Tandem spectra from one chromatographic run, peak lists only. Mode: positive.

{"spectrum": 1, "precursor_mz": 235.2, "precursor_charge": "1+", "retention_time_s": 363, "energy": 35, "peaks": {"86.2": 999, "87.3": 64}}

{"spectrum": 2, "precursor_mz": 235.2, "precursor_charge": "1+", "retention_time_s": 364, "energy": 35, "peaks": {"86.2": 999, "87.3": 55}}

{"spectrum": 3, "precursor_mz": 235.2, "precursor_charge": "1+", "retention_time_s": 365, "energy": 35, "peaks": {"86.2": 999, "87.2": 58}}

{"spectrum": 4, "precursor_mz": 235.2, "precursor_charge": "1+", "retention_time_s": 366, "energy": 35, "peaks": {"86.2": 999, "87.3": 52}}

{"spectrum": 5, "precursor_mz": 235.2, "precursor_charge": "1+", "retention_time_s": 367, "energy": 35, "peaks": {"86.2": 999, "87.4": 62}}

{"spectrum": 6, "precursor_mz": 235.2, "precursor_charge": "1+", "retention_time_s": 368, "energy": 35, "peaks": {"86.3": 999, "87.3": 63}}

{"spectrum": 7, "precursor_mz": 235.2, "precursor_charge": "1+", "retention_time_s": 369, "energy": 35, "peaks": {"86.2": 999, "87.3": 53}}

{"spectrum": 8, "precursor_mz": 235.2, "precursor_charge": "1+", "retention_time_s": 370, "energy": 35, "peaks": {"86.2": 999, "87.3": 49}}

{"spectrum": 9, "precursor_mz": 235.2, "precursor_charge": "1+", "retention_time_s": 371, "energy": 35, "peaks": {"86.2": 999, "87.2": 57}}

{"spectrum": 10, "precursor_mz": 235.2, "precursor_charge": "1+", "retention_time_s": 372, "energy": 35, "peaks": {"86.2": 999, "87.3": 57}}

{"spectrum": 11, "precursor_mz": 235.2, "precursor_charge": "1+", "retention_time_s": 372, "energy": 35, "peaks": {"86.2": 999, "87.3": 54}}

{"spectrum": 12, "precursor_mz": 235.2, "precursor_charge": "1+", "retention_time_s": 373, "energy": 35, "peaks": {"86.2": 999, "87.3": 48}}

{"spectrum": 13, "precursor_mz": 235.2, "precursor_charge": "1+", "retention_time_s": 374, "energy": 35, "peaks": {"86.2": 999, "87.3": 62}}

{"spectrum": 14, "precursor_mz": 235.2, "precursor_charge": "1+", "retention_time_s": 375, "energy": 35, "peaks": {"86.2": 999, "87.3": 55}}

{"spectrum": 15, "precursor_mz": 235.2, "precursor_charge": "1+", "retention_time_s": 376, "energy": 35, "peaks": {"86.3": 999, "87.2": 60}}

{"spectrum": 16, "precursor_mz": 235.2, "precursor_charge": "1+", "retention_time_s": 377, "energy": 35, "peaks": {"86.2": 999, "87.3": 59}}

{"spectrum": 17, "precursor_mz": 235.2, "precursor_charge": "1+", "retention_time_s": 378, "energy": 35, "peaks": {"86.2": 999, "87.3": 59}}

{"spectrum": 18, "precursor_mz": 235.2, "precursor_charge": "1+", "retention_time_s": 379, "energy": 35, "peaks": {"86.2": 999, "87.2": 57}}

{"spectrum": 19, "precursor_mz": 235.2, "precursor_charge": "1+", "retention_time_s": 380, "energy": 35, "peaks": {"86.2": 999, "87.3": 57}}

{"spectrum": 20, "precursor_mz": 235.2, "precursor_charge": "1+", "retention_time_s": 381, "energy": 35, "peaks": {"86.2": 999, "87.3": 52}}

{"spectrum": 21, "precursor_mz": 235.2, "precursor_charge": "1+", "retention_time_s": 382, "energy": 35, "peaks": {"86.2": 999, "87.2": 49}}

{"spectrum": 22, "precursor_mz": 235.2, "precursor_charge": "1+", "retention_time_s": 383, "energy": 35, "peaks": {"86.2": 999, "87.3": 45}}

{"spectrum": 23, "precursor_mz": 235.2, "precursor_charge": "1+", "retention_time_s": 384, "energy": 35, "peaks": {"86.2": 999, "87.3": 57}}

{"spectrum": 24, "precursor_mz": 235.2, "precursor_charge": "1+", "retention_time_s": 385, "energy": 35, "peaks": {"86.2": 999, "87.3": 41}}

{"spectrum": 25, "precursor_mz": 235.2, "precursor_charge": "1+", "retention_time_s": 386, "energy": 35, "peaks": {"86.2": 999, "87.2": 56}}

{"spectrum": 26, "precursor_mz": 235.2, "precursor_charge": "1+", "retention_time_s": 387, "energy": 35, "peaks": {"86.3": 999, "87.4": 63}}

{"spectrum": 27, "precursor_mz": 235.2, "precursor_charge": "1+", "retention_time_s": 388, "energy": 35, "peaks": {"86.2": 999, "87.3": 61}}

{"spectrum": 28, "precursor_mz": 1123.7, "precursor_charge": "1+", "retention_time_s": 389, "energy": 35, "peaks": {"1065.6": 999, "1066.6": 555, "1105.7": 249, "1106.7": 149, "994.7": 67}}

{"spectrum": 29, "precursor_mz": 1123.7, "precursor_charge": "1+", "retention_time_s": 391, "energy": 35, "peaks": {"1065.6": 999, "1066.6": 600, "1105.6": 208, "1106.6": 164, "994.6": 64, "1067.6": 55, "995.7": 52, "1037.6": 43}}

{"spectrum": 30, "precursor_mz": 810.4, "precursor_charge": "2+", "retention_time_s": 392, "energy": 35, "peaks": {"736.5": 999, "679.8": 325, "680.5": 254, "1164.5": 204, "788.1": 201, "737.4": 193, "666.0": 150, "722.6": 128, "1165.5": 88, "1221.6": 77}}

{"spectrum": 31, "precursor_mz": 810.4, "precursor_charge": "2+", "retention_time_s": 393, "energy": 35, "peaks": {"737.1": 999, "736.3": 863, "680.5": 451, "679.8": 415, "1164.5": 279, "722.6": 235, "788.5": 218, "1165.5": 167, "665.8": 143, "787.9": 132}}

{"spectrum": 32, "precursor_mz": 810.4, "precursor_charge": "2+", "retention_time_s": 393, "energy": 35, "peaks": {"736.6": 999, "680.0": 584, "788.1": 176, "737.5": 162, "666.1": 160, "1164.6": 157, "680.9": 140, "1165.5": 106, "723.0": 83, "1065.4": 76}}

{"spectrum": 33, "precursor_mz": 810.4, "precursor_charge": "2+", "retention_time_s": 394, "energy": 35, "peaks": {"736.3": 999, "680.0": 966, "737.0": 955, "788.1": 285, "666.1": 271, "1164.6": 256, "722.3": 188, "1165.6": 177, "793.1": 147, "681.0": 146}}

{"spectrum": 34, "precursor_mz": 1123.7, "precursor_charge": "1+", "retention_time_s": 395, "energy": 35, "peaks": {"1065.6": 999, "1066.6": 675, "1105.6": 291, "1106.7": 183, "994.6": 74, "995.6": 50, "1037.7": 41, "1095.6": 41, "1067.6": 40}}

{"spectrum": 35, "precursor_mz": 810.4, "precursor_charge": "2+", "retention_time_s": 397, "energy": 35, "peaks": {"737.0": 999, "736.3": 980, "680.5": 548, "679.8": 500, "1164.6": 329, "666.0": 254, "722.6": 220, "1165.6": 182, "793.1": 144, "787.9": 133}}

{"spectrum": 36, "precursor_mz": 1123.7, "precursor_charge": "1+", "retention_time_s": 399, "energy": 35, "peaks": {"1065.6": 999, "1066.7": 534, "1105.7": 237, "1106.7": 159, "994.6": 80, "995.6": 54, "1037.6": 46, "1095.6": 41}}

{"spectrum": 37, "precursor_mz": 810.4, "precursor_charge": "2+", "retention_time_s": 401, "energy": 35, "peaks": {"680.0": 999, "736.3": 971, "736.9": 886, "788.2": 386, "666.1": 282, "1164.6": 268, "737.6": 212, "680.9": 201, "793.3": 189, "722.5": 182}}

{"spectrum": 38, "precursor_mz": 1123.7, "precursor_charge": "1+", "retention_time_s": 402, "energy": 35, "peaks": {"1065.6": 999, "1066.7": 577, "1105.6": 232, "1106.6": 127, "994.5": 77, "1067.8": 58, "1037.7": 45, "1095.6": 41}}

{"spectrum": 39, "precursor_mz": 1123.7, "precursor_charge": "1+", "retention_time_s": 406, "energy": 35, "peaks": {"1065.6": 999, "1066.6": 516, "1105.6": 198, "1106.7": 153, "994.6": 57}}

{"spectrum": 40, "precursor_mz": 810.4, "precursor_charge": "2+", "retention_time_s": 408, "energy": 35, "peaks": {"736.3": 999, "737.0": 982, "680.0": 743, "788.1": 262, "1164.6": 258, "666.0": 214, "723.0": 158, "681.0": 149, "793.6": 142, "738.0": 132}}

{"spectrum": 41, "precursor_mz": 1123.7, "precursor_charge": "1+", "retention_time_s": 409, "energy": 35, "peaks": {"1065.6": 999, "1066.6": 564, "1105.6": 203, "1106.6": 142, "994.5": 76}}

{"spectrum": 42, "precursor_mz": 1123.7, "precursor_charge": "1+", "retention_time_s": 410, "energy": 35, "peaks": {"1065.6": 999, "1066.6": 628, "1105.6": 234, "1106.7": 135, "994.6": 78, "1067.6": 64, "995.7": 51, "1037.6": 42}}

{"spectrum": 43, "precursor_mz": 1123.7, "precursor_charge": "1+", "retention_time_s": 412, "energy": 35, "peaks": {"1065.6": 999, "1066.6": 617, "1105.7": 220, "1106.6": 147, "994.5": 75, "995.6": 58, "1067.6": 42, "1037.7": 42}}

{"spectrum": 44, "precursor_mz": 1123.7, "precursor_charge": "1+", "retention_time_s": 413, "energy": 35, "peaks": {"1065.6": 999, "1066.6": 580, "1105.7": 215, "1106.7": 158, "994.6": 70, "995.5": 53, "1067.7": 43}}

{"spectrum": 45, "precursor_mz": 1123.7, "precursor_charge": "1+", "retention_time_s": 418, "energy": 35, "peaks": {"1065.6": 999, "1066.6": 585, "1105.6": 239, "1106.6": 147, "994.6": 61, "995.6": 45}}

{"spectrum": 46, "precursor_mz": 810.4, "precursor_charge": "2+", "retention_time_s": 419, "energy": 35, "peaks": {"736.6": 999, "680.5": 342, "679.8": 299, "1164.5": 170, "722.6": 163, "737.4": 150, "787.9": 112, "665.8": 105, "1165.6": 90, "788.5": 90}}

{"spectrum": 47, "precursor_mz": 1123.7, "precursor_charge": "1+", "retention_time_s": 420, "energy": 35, "peaks": {"1065.6": 999, "1066.6": 599, "1105.6": 269, "1106.6": 131, "994.6": 76, "995.6": 45}}

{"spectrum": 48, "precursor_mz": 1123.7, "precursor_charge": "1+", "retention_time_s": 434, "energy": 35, "peaks": {"1065.6": 999, "1066.6": 603, "1105.7": 201, "1106.7": 146, "994.6": 71, "1067.6": 59, "1037.6": 46, "995.6": 40}}

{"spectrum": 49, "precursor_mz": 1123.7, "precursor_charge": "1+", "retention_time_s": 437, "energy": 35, "peaks": {"1065.6": 999, "1066.6": 547, "1105.6": 225, "1106.7": 157, "994.5": 75, "1067.7": 61, "995.6": 48}}

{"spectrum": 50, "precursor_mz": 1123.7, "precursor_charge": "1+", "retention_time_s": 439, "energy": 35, "peaks": {"1065.6": 999, "1066.6": 589, "1105.6": 205, "1106.7": 148, "1067.6": 70, "994.6": 56, "995.6": 46, "1095.6": 41}}

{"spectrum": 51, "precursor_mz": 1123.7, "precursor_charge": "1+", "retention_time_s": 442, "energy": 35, "peaks": {"1065.6": 999, "1066.6": 520, "1105.6": 230, "1106.6": 161, "994.5": 77, "995.6": 42}}

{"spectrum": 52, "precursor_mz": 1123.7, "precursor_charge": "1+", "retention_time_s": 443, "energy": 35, "peaks": {"1065.6": 999, "1066.6": 617, "1105.6": 246, "1106.7": 151, "994.6": 83, "1037.7": 45, "995.6": 41}}

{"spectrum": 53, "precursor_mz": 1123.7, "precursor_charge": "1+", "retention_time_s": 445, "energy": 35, "peaks": {"1065.6": 999, "1066.6": 606, "1105.6": 252, "1106.7": 159, "994.7": 87, "1067.6": 54, "1037.5": 42}}

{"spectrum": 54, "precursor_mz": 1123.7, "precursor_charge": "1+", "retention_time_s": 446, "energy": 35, "peaks": {"1065.6": 999, "1066.6": 611, "1105.6": 231, "1106.7": 157, "994.6": 72, "1067.7": 52, "995.6": 42, "1037.6": 41}}

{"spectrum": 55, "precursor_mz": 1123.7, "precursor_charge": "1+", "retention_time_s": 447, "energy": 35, "peaks": {"1065.6": 999, "1066.6": 574, "1105.6": 240, "1106.6": 148, "994.5": 71, "995.5": 41}}

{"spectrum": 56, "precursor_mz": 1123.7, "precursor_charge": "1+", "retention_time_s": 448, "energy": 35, "peaks": {"1065.6": 999, "1066.7": 530, "1105.7": 246, "1106.7": 142, "994.6": 70, "1067.8": 42}}

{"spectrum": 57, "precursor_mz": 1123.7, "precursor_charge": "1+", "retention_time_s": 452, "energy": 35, "peaks": {"1065.6": 999, "1066.6": 575, "1105.7": 243, "1106.7": 167, "994.6": 72, "995.6": 44}}

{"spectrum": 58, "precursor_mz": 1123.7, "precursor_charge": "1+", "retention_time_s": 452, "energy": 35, "peaks": {"1065.6": 999, "1066.6": 523, "1105.6": 242, "1106.6": 169, "994.6": 80}}

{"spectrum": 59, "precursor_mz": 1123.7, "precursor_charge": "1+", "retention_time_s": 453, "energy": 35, "peaks": {"1065.6": 999, "1066.6": 601, "1105.6": 302, "1106.7": 161, "994.7": 55, "1067.6": 46}}

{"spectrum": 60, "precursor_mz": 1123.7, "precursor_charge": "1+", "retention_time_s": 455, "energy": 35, "peaks": {"1065.6": 999, "1066.6": 584, "1105.6": 263, "1106.6": 143, "994.6": 85}}

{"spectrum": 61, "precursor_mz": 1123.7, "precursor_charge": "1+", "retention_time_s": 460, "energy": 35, "peaks": {"1065.7": 999, "1066.6": 527, "1105.6": 222, "1106.7": 132, "994.6": 63, "995.7": 46}}

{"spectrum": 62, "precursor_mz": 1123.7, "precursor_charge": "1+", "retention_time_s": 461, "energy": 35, "peaks": {"1065.6": 999, "1066.6": 637, "1105.6": 225, "1106.7": 159, "994.6": 81, "1067.7": 53, "995.5": 41}}

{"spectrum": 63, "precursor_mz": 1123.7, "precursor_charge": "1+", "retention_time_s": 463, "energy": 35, "peaks": {"1065.6": 999, "1066.7": 618, "1105.7": 242, "1106.7": 155, "994.6": 62}}

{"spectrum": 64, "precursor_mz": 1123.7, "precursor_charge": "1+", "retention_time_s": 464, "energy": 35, "peaks": {"1065.6": 999, "1066.6": 614, "1105.6": 230, "1106.7": 147, "994.6": 80, "1067.7": 55}}

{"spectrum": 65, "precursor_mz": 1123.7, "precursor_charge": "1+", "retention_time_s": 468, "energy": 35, "peaks": {"1065.6": 999, "1066.6": 613, "1105.6": 236, "1106.7": 138, "994.5": 70, "1067.7": 64, "995.5": 41}}

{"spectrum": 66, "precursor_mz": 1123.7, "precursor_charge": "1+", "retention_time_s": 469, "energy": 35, "peaks": {"1065.6": 999, "1066.6": 608, "1105.7": 249, "1106.7": 150, "994.6": 83, "995.7": 46}}

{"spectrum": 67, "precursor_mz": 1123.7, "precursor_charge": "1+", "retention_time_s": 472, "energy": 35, "peaks": {"1065.6": 999, "1066.6": 579, "1105.6": 216, "1106.6": 158, "994.6": 72, "1067.7": 44, "995.6": 40}}

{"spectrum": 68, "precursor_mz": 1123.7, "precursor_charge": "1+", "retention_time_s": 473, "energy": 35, "peaks": {"1065.6": 999, "1066.7": 682, "1105.7": 260, "1106.6": 157, "994.6": 71, "995.5": 56}}

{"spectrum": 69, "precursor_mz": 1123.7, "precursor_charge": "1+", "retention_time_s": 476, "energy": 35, "peaks": {"1065.7": 999, "1066.6": 535, "1105.6": 237, "1106.6": 146, "994.5": 77, "1067.6": 55}}

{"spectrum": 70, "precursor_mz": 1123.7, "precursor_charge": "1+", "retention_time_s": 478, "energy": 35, "peaks": {"1065.6": 999, "1066.6": 528, "1105.6": 238, "1106.6": 162, "994.6": 75, "995.6": 45}}

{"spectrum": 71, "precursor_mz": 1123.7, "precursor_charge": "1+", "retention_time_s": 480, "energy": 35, "peaks": {"1065.6": 999, "1066.7": 546, "1105.6": 225, "1106.7": 164, "994.5": 83, "1067.7": 45, "995.6": 43}}

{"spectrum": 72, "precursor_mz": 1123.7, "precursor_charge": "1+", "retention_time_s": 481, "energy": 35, "peaks": {"1065.6": 999, "1066.6": 616, "1105.6": 216, "1106.6": 148, "994.6": 96, "1067.7": 55, "1037.6": 45}}

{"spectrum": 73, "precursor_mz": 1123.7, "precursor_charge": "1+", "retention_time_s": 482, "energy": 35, "peaks": {"1065.6": 999, "1066.6": 659, "1105.7": 241, "1106.6": 164, "994.6": 76, "1067.6": 70}}

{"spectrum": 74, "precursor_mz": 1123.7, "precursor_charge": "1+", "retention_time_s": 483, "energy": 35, "peaks": {"1065.6": 999, "1066.6": 628, "1105.6": 236, "1106.6": 139, "994.6": 67}}

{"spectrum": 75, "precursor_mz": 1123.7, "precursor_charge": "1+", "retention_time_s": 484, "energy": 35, "peaks": {"1065.6": 999, "1066.6": 596, "1105.6": 234, "1106.6": 142, "994.6": 78}}

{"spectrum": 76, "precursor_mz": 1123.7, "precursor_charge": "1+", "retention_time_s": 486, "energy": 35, "peaks": {"1065.6": 999, "1066.7": 629, "1105.7": 232, "1106.6": 145, "1067.7": 75, "994.6": 68, "1037.6": 47, "1095.6": 46}}

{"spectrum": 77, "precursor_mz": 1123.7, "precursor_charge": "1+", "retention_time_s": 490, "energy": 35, "peaks": {"1065.7": 999, "1066.6": 602, "1105.7": 223, "1106.6": 147, "994.6": 74, "1067.7": 71, "1095.6": 42, "1037.7": 40}}

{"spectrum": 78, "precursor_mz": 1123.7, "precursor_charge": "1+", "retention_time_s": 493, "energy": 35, "peaks": {"1065.6": 999, "1066.6": 663, "1105.7": 237, "1106.7": 156, "994.6": 64, "1037.5": 42}}

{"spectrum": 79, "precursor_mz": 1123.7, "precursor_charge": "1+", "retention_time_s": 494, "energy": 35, "peaks": {"1065.6": 999, "1066.6": 666, "1105.7": 245, "1106.7": 163, "994.6": 88, "1067.7": 45, "1037.6": 41}}

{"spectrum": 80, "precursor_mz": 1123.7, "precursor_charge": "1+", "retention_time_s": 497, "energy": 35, "peaks": {"1065.6": 999, "1066.6": 594, "1105.6": 243, "1106.7": 171, "994.6": 80, "995.5": 46, "1067.6": 45}}

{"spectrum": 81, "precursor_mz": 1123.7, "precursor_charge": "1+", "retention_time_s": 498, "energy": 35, "peaks": {"1065.6": 999, "1066.6": 595, "1105.6": 247, "1106.7": 154, "994.6": 78, "1067.6": 54, "995.6": 41}}

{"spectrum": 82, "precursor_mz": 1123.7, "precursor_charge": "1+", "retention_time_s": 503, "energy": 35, "peaks": {"1065.6": 999, "1066.6": 601, "1105.7": 257, "1106.6": 153, "994.5": 74, "995.6": 41}}

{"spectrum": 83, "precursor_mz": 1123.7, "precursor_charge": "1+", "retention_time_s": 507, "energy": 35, "peaks": {"1065.5": 999, "1066.6": 611, "1105.7": 251, "1106.6": 147, "994.5": 81, "995.5": 54, "1067.6": 42}}

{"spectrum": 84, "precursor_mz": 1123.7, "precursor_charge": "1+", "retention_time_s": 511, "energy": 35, "peaks": {"1065.6": 999, "1066.6": 595, "1105.7": 221, "1106.7": 145, "994.6": 69, "995.5": 41}}

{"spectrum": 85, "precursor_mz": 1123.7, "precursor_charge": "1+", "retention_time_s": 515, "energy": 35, "peaks": {"1065.6": 999, "1066.6": 565, "1105.6": 227, "1106.7": 153, "994.6": 72, "995.6": 42}}

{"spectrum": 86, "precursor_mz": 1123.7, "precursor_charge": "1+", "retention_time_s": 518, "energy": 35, "peaks": {"1065.6": 999, "1066.6": 619, "1105.6": 258, "1106.6": 146, "994.6": 71, "995.6": 49, "1067.7": 45}}

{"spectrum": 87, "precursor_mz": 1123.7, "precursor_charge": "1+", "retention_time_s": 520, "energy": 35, "peaks": {"1065.6": 999, "1066.6": 550, "1105.6": 240, "1106.6": 151, "994.6": 77, "1067.6": 50}}

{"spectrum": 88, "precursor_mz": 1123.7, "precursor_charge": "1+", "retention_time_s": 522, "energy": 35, "peaks": {"1065.6": 999, "1066.6": 516, "1105.6": 203, "1106.6": 156, "994.5": 72, "1067.6": 60}}

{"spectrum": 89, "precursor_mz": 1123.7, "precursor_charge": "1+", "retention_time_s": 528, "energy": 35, "peaks": {"1065.6": 999, "1066.6": 617, "1105.7": 260, "1106.7": 156, "994.5": 78, "995.6": 50, "1037.6": 42}}

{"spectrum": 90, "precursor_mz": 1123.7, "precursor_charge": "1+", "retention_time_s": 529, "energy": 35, "peaks": {"1065.6": 999, "1066.6": 604, "1105.6": 248, "1106.7": 163, "994.6": 83, "1067.6": 60, "995.7": 43}}

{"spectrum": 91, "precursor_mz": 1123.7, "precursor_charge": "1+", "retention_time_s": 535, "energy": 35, "peaks": {"1065.6": 999, "1066.6": 584, "1105.6": 228, "1106.7": 149, "994.6": 63, "995.6": 47, "1095.6": 43}}

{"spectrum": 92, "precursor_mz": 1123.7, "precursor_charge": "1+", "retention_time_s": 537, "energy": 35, "peaks": {"1065.6": 999, "1066.6": 557, "1105.6": 251, "1106.7": 136, "994.5": 80, "995.6": 43}}

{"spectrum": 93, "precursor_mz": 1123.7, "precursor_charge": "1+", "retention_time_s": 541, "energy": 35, "peaks": {"1065.6": 999, "1066.6": 598, "1105.7": 225, "1106.7": 142, "994.7": 77, "1067.5": 43, "995.6": 40}}

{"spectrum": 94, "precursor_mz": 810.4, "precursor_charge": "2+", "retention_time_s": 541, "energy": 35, "peaks": {"736.3": 999, "737.0": 816, "679.8": 459, "680.5": 440, "1164.6": 270, "722.6": 186, "787.8": 151, "1165.5": 148, "788.6": 142, "666.6": 129}}

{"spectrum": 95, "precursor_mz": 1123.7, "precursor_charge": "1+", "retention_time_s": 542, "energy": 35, "peaks": {"1065.6": 999, "1066.6": 580, "1105.7": 212, "1106.7": 159, "994.6": 73}}

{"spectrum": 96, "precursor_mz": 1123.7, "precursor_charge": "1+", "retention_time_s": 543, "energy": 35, "peaks": {"1065.6": 999, "1066.6": 612, "1105.6": 211, "1106.7": 139, "994.6": 76, "1067.7": 55, "1037.5": 45}}

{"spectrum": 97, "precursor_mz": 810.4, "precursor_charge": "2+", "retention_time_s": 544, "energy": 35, "peaks": {"736.6": 999, "680.1": 475, "737.5": 138, "1164.5": 137, "722.7": 136, "788.0": 133, "666.0": 117, "681.1": 81, "1165.6": 75, "1065.5": 70}}

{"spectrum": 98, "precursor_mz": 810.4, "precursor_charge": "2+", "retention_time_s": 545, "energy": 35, "peaks": {"736.5": 999, "679.8": 298, "680.6": 290, "737.4": 244, "1164.6": 197, "788.1": 194, "666.0": 145, "722.5": 138, "1065.5": 92, "1165.6": 83}}

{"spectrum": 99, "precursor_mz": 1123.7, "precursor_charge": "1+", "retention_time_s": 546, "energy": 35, "peaks": {"1065.6": 999, "1066.7": 633, "1105.6": 263, "1106.7": 155, "994.5": 74, "1067.7": 62, "995.6": 46, "1095.8": 42}}

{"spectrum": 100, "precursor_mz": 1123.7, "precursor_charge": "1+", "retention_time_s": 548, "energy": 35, "peaks": {"1065.6": 999, "1066.6": 608, "1105.7": 240, "1106.7": 158, "1067.7": 70, "994.5": 68, "995.5": 49, "1037.7": 49, "1095.8": 40}}

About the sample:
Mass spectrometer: LTQ-FT (Thermo Fisher Scientific)
Sample: blank or medium control
Dataset: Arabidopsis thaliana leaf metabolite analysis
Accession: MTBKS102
